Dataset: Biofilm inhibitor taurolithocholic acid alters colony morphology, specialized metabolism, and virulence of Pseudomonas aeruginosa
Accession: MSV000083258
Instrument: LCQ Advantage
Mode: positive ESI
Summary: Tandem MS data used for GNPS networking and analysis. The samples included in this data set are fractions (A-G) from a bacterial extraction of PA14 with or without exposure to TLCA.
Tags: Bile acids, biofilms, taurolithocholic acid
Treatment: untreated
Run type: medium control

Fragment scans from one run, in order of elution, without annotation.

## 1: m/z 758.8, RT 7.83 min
m/z	266.7	280.9	282.7	297.8	298.5	299.5	354.7	358.4	415.9	428.8	429.7	502.7	503.7	740.5
relative abundance	0.072	0.145	0.100	0.110	0.899	0.128	0.058	0.248	0.071	0.658	0.167	1.000	0.237	0.093

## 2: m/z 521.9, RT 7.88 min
m/z	297.5	299.8	300.6	349.5	350.4	351.1	390.8	394.8	395.5	409.5	496.0	504.7	505.6	521.9
relative abundance	0.055	0.056	0.091	0.050	0.048	0.046	0.081	0.105	0.454	1.000	0.070	0.046	0.097	0.166

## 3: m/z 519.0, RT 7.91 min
m/z	280.8	296.9	298.4	300.6	306.9	330.3	361.6	365.1	378.8	414.5	457.8	474.9	502.6	519.1
relative abundance	0.147	0.029	1.000	0.031	0.066	0.029	0.080	0.035	0.031	0.057	0.032	0.052	0.569	0.087

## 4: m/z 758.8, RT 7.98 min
m/z	266.8	280.8	281.9	298.4	299.5	354.7	358.5	370.3	414.8	428.7	429.7	502.7	503.7	518.7
relative abundance	0.088	0.148	0.068	1.000	0.223	0.085	0.272	0.061	0.085	0.648	0.079	0.982	0.152	0.098

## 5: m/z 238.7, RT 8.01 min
m/z	96.6	118.9	132.5	142.6	148.8	162.7	206.8	209.0	211.0	219.8	220.7	223.4	224.3	238.9
relative abundance	0.086	0.138	0.051	0.203	0.053	0.803	0.252	0.073	0.122	0.166	0.967	0.072	0.110	1.000

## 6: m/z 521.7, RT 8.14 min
m/z	283.5	297.6	316.4	333.6	351.0	377.6	394.1	395.5	408.4	409.0	409.7	504.7	505.6	521.8
relative abundance	0.041	0.041	0.028	0.097	0.106	0.024	0.026	0.745	0.022	0.033	1.000	0.083	0.029	0.033

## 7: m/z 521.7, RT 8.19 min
m/z	221.7	283.3	297.4	300.6	333.6	347.3	351.1	394.0	395.5	408.5	409.6	474.9	504.8	521.9
relative abundance	0.034	0.028	0.030	0.039	0.111	0.031	0.105	0.030	0.411	0.030	1.000	0.038	0.075	0.066

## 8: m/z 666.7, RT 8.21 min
m/z	326.1	435.5	526.7	551.8	566.7	604.6	605.9	648.8	658.1	666.9
relative abundance	0.108	1.000	0.185	0.533	0.543	0.146	0.141	0.097	0.272	0.900

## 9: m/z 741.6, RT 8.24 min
m/z	440.2	512.2	555.0	609.8	625.4	669.1	696.8	698.8	722.6
relative abundance	0.534	0.917	0.210	1.000	0.084	0.546	0.914	0.407	0.411

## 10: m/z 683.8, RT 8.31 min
m/z	284.6	354.8	358.4	428.7	683.9
relative abundance	0.038	0.108	0.308	1.000	0.068

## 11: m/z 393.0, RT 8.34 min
m/z	112.2	148.9	149.9	150.8	166.7	167.7	257.0	259.8	260.5	261.3	262.4	278.7	279.7	280.7
relative abundance	0.058	0.646	0.542	0.161	0.151	0.157	0.064	0.119	0.221	0.428	0.125	0.450	1.000	0.298

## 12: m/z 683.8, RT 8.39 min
m/z	284.7	297.0	298.5	354.7	358.4	428.7	683.9
relative abundance	0.027	0.021	0.027	0.125	0.296	1.000	0.067
